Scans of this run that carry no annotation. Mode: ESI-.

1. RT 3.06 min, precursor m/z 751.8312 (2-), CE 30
```text
170.0580|77
201.0999|75
239.1154|105
242.1153|62
257.1256|419
335.1359|47
367.1740|69
369.1871|45
385.1843|718
386.1899|96
396.1916|79
527.7196|55
536.7228|52
610.2919|135
636.2972|45
654.3110|136
708.3042|68
722.3519|81
729.8181|183
730.3178|85
734.3212|117
1030.4572|40
1056.4406|999
1057.4412|410
1072.4349|58
1074.4379|58
1100.4653|171
1101.4596|71
```

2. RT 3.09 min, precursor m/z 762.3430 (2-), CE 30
```text
243.1102|77
258.1088|63
453.2212|55
496.2342|69
539.2484|136
560.7559|110
596.2738|497
596.7751|223
610.2844|341
611.2869|69
617.2657|59
624.7843|153
625.2867|86
647.2961|197
647.7966|106
690.3131|127
690.8168|83
726.3215|67
726.8279|52
732.2960|129
738.3305|155
738.8282|133
747.3361|999
747.8358|621
866.3759|78
1122.5184|62
1193.5564|124
1194.5508|65
```

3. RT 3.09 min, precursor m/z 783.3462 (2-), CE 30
```text
243.1096|54
258.1097|46
541.2662|124
581.7599|121
582.2689|65
608.7600|46
610.2730|64
617.2795|481
617.7784|265
645.7836|100
646.2896|76
652.2953|55
668.3030|161
668.8063|85
711.3146|107
711.8227|70
737.3355|46
747.3438|66
759.3380|97
759.8333|93
765.3492|80
768.3409|999
768.8406|622
769.3370|98
866.3712|46
1164.5188|62
1235.5651|100
1236.5641|59
```

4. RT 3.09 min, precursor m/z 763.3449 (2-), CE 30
```text
243.1100|70
258.1091|61
453.2211|61
539.2473|135
540.2510|57
561.2579|89
596.2745|233
596.7753|426
597.2760|151
610.2840|291
611.2860|160
625.2847|129
625.7868|56
647.2962|89
647.7957|195
648.2986|75
690.8160|140
726.8256|63
738.8304|152
739.3292|98
747.3391|172
747.8370|999
748.3375|430
748.8378|131
763.3363|77
867.3748|57
1193.5547|59
1194.5530|104
```

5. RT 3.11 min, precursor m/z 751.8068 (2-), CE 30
```text
167.0464|97
169.0619|65
185.0934|61
264.0991|152
323.1362|338
503.2002|183
503.6975|70
597.2513|257
597.7417|80
622.2488|55
641.2868|61
645.7627|141
646.2684|83
667.7800|70
708.2922|105
720.7870|103
721.2888|93
729.7931|999
730.2951|722
733.2709|82
743.3018|61
751.8071|438
896.3754|241
897.3810|72
940.4005|131
1007.4065|182
1008.4033|75
1051.4392|77
```

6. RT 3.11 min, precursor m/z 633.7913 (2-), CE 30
```text
181.0612|87
242.1163|183
258.1105|259
453.2209|99
510.2455|162
524.7448|127
532.2438|100
532.7432|85
533.7530|179
539.2491|295
546.2630|98
560.7564|450
561.2592|207
569.2930|87
589.2640|223
590.2736|112
596.2748|266
596.7752|116
610.2836|675
611.2892|117
615.2672|241
616.2552|164
624.7838|674
625.2831|614
633.7889|999
639.2885|232
667.3167|122
798.3664|106
```

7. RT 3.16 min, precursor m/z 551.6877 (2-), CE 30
```text
116.0713|141
128.0355|537
172.1094|999
173.1125|77
216.1353|144
227.1035|237
270.1461|76
304.0143|93
327.1670|79
398.2033|166
415.1812|97
477.2091|91
478.1931|153
663.2252|129
681.2315|107
707.2511|205
725.2679|236
727.2275|127
771.2534|202
789.2659|309
790.2564|90
924.3898|117
942.4023|278
943.4119|96
988.3945|83
1006.3988|382
1007.3982|167
1024.4004|89
```

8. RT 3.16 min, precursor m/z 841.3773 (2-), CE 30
```text
227.1151|100
242.1145|59
243.1103|44
252.1352|102
397.1842|203
439.2329|46
492.2095|135
496.2519|97
509.2353|73
519.2570|45
536.2844|50
650.3268|515
651.3297|115
680.3354|57
823.3611|106
826.3725|80
826.8760|49
841.3766|396
865.3848|45
958.4290|70
984.4068|999
985.4092|363
1002.4187|102
1003.4220|41
```

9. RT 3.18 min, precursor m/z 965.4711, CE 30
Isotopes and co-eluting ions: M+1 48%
```text
110.0245|6
185.0930|10
257.1255|10
314.1460|5
355.1626|33
370.2093|6
385.1844|26
426.2002|14
483.2209|35
498.2685|15
538.2644|10
540.2798|7
596.3054|17
632.3068|7
667.3420|39
668.3373|47
724.3636|9
739.3781|9
781.3663|5
797.3781|7
837.4102|30
876.4226|10
947.4545|7
965.4702|999
```

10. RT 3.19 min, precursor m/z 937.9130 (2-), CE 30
```text
467.1893|132
497.1997|213
508.2539|208
515.2148|115
538.2653|289
595.2468|258
625.2594|641
626.2614|199
682.2818|175
775.3721|204
805.3835|189
813.3444|144
892.8969|170
893.4053|167
907.9052|443
908.4001|764
908.8964|368
913.9061|123
914.3989|257
914.8978|158
920.4130|150
922.9081|485
923.4045|999
923.9026|775
939.4194|152
1043.5001|110
1061.5098|109
1307.5587|113
```

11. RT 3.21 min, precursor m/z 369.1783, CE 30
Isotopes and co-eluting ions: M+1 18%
```text
127.0514|495
128.0353|65
130.0875|145
140.0716|82
145.0620|999
185.0928|71
212.1043|56
223.1088|680
224.1402|114
238.1199|109
307.1779|113
325.1868|413
325.2263|60
351.1669|46
369.1729|503
```

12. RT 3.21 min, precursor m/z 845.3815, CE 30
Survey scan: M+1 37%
```text
93.9328|49
110.0248|15
185.0933|28
242.1151|18
264.0990|59
313.1522|8
323.1364|27
410.2047|173
411.2060|11
467.2253|14
548.2471|25
580.2740|41
619.2864|10
677.3254|95
678.3315|7
756.3335|15
845.3802|999
```

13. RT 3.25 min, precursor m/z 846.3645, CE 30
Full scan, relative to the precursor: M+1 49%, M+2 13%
```text
186.0885|62
213.1247|95
300.1317|222
341.1836|56
406.1735|154
421.1730|999
422.1761|40
439.1836|52
802.3750|45
828.3539|337
846.3731|215
```

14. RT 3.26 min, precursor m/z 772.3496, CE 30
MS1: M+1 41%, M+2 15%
```text
438.2365|44
563.2476|322
575.2475|92
593.2581|999
594.2616|58
754.3387|128
```

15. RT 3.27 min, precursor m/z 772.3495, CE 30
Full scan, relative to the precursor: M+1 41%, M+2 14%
```text
128.0354|79
130.0623|57
167.0468|50
213.1246|49
438.2346|43
563.2470|184
564.2507|290
575.2495|48
576.2516|88
593.2579|425
594.2611|999
595.2614|47
725.3278|55
755.3416|166
```

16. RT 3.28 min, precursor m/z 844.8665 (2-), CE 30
```text
153.0676|361
185.0574|516
186.0888|255
242.0786|548
272.0880|463
420.1909|337
421.1751|445
483.7160|462
484.2177|223
566.2931|276
657.3011|318
683.3825|239
695.3441|281
721.3001|988
722.3033|342
723.3273|237
755.3967|382
812.8670|400
813.3667|320
826.3705|458
827.3656|317
829.8644|354
830.3670|345
844.8657|999
846.3677|263
938.4221|234
968.4341|780
969.4355|232
```

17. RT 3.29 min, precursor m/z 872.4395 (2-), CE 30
```text
169.0984|225
201.1358|364
248.1044|185
266.1148|876
267.1184|68
440.2270|264
468.2580|112
591.7816|984
592.2832|424
599.2878|400
599.7887|203
619.7960|282
620.2953|167
627.3037|61
725.3429|476
725.8442|285
753.3572|151
753.8566|108
835.4187|607
835.9214|447
863.4343|175
863.9368|187
1104.5830|68
1184.5709|999
1185.5726|529
1240.5946|408
1241.5917|209
1451.6792|85
```

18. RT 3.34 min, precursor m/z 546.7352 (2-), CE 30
```text
126.0198|139
127.0514|383
128.0355|386
195.0774|181
224.0681|226
227.1404|426
237.0989|105
238.0835|999
255.1097|310
348.1309|199
354.1550|394
354.6561|106
384.1516|122
418.1833|526
418.6855|187
466.2313|406
482.2136|293
482.7152|102
484.2414|149
537.7291|107
538.2289|138
546.7358|128
595.2730|113
612.2985|129
692.2902|656
709.3173|429
710.3173|127
837.3766|131
```

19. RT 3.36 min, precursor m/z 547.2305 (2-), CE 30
```text
126.0199|96
127.0513|345
128.0355|370
195.0773|129
224.0683|147
227.1405|401
237.0996|150
238.0834|999
255.1101|276
348.1310|202
354.1544|197
355.1989|81
366.1446|100
384.1543|103
418.1847|269
418.6845|101
466.2318|355
482.2169|154
484.2419|88
517.2438|134
538.7277|92
547.2374|139
612.3026|95
692.2905|761
693.2918|186
709.3195|289
710.3113|131
837.3786|127
```

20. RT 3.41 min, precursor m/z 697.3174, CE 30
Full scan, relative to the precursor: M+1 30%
```text
96.0089|25
110.0243|45
128.0355|68
213.1230|50
270.1440|35
312.1557|29
369.2174|26
383.2264|40
426.2375|56
438.2358|179
440.2845|29
456.2470|69
483.2579|153
495.2528|45
513.2688|193
563.2474|178
575.2464|57
593.2580|297
608.3373|26
609.3384|28
637.2957|201
649.2946|181
661.2849|36
667.3069|571
668.2972|35
679.3055|317
680.3013|44
697.3110|999
```

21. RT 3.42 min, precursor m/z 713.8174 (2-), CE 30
```text
167.0461|53
238.0841|74
258.1097|144
333.1206|405
351.1309|834
352.1346|90
408.1917|52
484.7106|51
490.2133|93
525.7319|76
528.2445|360
528.7467|188
540.2263|60
563.7629|116
564.2617|50
575.2469|153
592.2758|58
632.2691|203
632.7689|118
646.2811|66
672.2656|99
695.3412|60
913.4066|999
914.4107|393
970.4268|51
1065.4659|52
1265.5455|613
1266.5455|348
```

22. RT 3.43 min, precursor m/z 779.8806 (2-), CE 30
```text
169.0983|155
248.1044|150
265.1298|51
266.1146|655
267.1179|60
270.1578|42
283.1410|496
284.1443|47
393.1790|48
440.2285|106
570.7745|50
591.7817|999
592.2834|490
592.7848|45
599.2858|43
619.7940|392
620.2958|205
735.3764|54
736.3845|50
743.3508|44
761.3290|194
762.3494|75
764.4056|68
790.3914|49
1184.5710|830
1185.5721|393
1240.5979|457
1241.5950|238
```

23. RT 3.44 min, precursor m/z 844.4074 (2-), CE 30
```text
160.0729|151
184.0728|68
241.1199|105
452.1903|89
480.2834|118
577.2864|595
577.7880|312
605.7974|75
723.8438|86
724.3403|110
732.8486|704
733.3497|452
733.8525|84
746.3698|78
754.8616|999
755.3617|708
755.8563|63
826.3371|65
835.4019|271
835.9025|224
844.4061|256
930.5065|194
931.5112|83
1013.5056|179
1014.5068|65
1155.5787|98
1199.6063|76
1510.7290|65
```

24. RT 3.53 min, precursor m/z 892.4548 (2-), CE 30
```text
299.1729|53
380.1950|47
452.2513|151
622.3229|57
663.3467|55
665.3989|40
833.4542|300
834.4551|106
851.4639|664
852.4661|213
874.4117|42
883.4498|295
883.9481|266
884.4368|40
892.4552|131
898.4087|56
915.4337|999
916.4365|372
```

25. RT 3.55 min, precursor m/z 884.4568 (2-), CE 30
```text
299.1723|65
380.1936|46
452.2504|162
606.3265|47
663.3475|62
833.4528|298
834.4523|94
851.4628|662
852.4675|184
875.4515|351
875.9505|305
882.4156|45
884.4548|186
899.4384|999
900.4410|358
```

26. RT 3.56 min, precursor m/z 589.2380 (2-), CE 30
```text
128.0355|999
146.0458|307
209.1297|112
229.1308|299
241.1207|89
242.1160|222
257.0793|123
261.1246|450
323.1744|123
327.1313|88
358.1414|105
359.1264|116
425.2426|89
436.2569|132
495.1386|434
496.1437|86
513.1456|311
514.1481|86
545.2705|194
559.2891|269
567.3513|395
568.3572|142
664.3680|213
952.4525|88
1063.4946|244
1081.5050|536
1082.5114|231
1168.6665|86
```

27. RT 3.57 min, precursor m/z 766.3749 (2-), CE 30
```text
168.0788|66
186.0885|738
257.1254|154
523.7510|174
524.2531|67
600.3086|78
637.3138|92
651.3188|57
664.3179|193
664.8228|113
693.8575|207
694.3544|136
713.8536|126
736.3469|63
742.3641|63
757.3660|79
766.3763|999
1048.5186|65
1078.5280|66
1183.6123|85
1201.6246|292
1202.6321|147
1214.5948|77
1231.6306|85
1388.7106|88
1389.7179|76
1418.7384|348
1419.7145|208
```

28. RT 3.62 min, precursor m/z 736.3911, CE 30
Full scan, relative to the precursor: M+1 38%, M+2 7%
```text
114.0561|64
308.1730|68
324.1931|51
400.2720|50
457.2959|89
483.2729|68
501.2835|515
574.3367|79
616.3470|999
617.3497|69
646.3558|51
```

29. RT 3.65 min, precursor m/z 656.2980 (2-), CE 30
```text
161.0459|119
179.0559|46
220.1089|77
221.0677|73
227.1039|52
244.0623|41
552.2693|290
552.7700|130
620.2183|74
633.2957|218
633.7969|165
973.5001|186
974.5039|68
1087.5359|87
1105.5447|999
1106.5483|529
1267.5968|124
1268.6069|80
```

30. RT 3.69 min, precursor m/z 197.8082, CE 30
```text
160.8423|284
162.8393|768
197.8082|999
```

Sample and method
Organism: Lacticaseibacillus casei
Instrument: Thermo Orbitrap Exploris 120
This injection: time: 2 hours; treatment: hydrogen peroxide oxidative stress; method: negative ion mode, reversed phase; dose: 1.5 mM; material: bacterial cells; medium: MRS; genotype: evolved strain
Study: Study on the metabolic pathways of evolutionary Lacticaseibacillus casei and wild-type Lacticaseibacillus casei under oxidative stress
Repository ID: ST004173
